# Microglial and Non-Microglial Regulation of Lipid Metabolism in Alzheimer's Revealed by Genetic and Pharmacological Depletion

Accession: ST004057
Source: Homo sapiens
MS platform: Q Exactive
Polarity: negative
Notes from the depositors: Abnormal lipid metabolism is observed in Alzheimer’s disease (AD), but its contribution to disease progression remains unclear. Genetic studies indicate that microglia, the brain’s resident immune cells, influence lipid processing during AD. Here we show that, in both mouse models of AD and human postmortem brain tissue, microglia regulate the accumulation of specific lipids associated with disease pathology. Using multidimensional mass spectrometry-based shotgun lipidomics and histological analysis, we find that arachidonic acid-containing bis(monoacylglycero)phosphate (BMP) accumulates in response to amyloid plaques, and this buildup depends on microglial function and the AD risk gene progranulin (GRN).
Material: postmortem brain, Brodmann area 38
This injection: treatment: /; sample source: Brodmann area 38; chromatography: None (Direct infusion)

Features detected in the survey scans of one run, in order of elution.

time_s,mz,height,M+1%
152,620.351,7.5e4,-
152,647.612,6.6e4,-
152,694.950,6.6e4,-
152,915.581,7.8e4,-
152,779.535,7.6e4,-
152,572.476,6.7e4,-
152,698.966,6.5e4,-
152,552.268,6.2e4,-
152,716.408,6.0e4,-
152,683.495,5.8e4,-
152,847.637,5.7e4,-
152,752.474,5.0e4,-
153,602.341,7.7e4,-
153,582.450,6.0e4,-
153,960.927,6.5e4,-
153,852.528,5.4e4,-
155,935.660,7.8e4,-
156,857.460,7.8e4,-
156,718.460,7.5e4,-
156,754.568,6.9e4,-
156,658.403,6.2e4,-
156,626.946,7.0e4,-
156,821.849,6.7e4,-
156,664.342,6.5e4,-
157,820.528,7.1e4,-
157,732.475,5.7e4,-
158,668.957,7.4e4,-
158,725.932,7.2e4,-
158,646.366,5.5e4,-
158,716.408,5.4e4,-
158,634.330,7.8e4,-
158,932.505,7.7e4,-
158,563.518,6.3e4,-
158,731.499,6.1e4,-
160,759.495,7.2e4,-
160,766.509,5.3e4,-
160,805.551,7.8e4,-
160,870.505,7.7e4,-
161,770.563,7.2e4,-
161,754.568,6.9e4,-
161,809.663,6.9e4,-
161,896.484,5.7e4,-
161,650.361,4.6e4,-
161,922.648,7.9e4,-
161,745.552,7.9e4,-
161,869.528,7.7e4,-
161,581.428,7.2e4,-
161,842.926,7.1e4,-
161,652.340,7.0e4,-
161,807.567,6.6e4,-
161,698.966,6.5e4,-
161,741.376,6.4e4,-
161,804.532,6.3e4,-
161,919.665,6.0e4,-
162,903.598,7.0e4,-
162,665.434,6.6e4,-
162,995.472,6.3e4,-
163,885.495,7.6e4,-
163,885.589,7.4e4,-
163,736.435,6.1e4,-
164,658.402,7.3e4,-
164,912.516,5.8e4,-
164,715.501,7.8e4,-
164,822.572,7.5e4,-
164,665.252,4.9e4,-
165,564.274,7.5e4,-
165,673.387,6.8e4,-
165,567.530,6.7e4,-
165,901.518,6.6e4,-
165,590.341,5.3e4,-
166,590.946,7.5e4,-
166,700.981,5.5e4,-
167,753.483,7.8e4,-
167,698.464,6.9e4,-
167,582.278,6.4e4,-
167,581.428,5.0e4,-
169,752.507,7.3e4,-
169,762.514,6.3e4,-
170,792.510,7.7e4,-
170,694.950,7.4e4,-
170,718.460,6.8e4,-
170,618.335,5.5e4,-
170,942.919,7.4e4,-
170,572.476,7.2e4,-
170,798.558,6.9e4,-
170,688.376,6.8e4,-
170,783.494,6.4e4,-
170,634.330,5.8e4,-
170,988.835,5.7e4,-
171,602.341,7.8e4,-
171,855.515,7.7e4,-
171,869.527,7.4e4,-
171,872.834,7.4e4,-
171,932.503,6.9e4,-
171,595.883,6.7e4,-
171,768.543,6.6e4,-
171,879.493,6.1e4,-
171,951.528,6.0e4,-
171,665.434,6.9e4,-
172,824.570,7.6e4,-
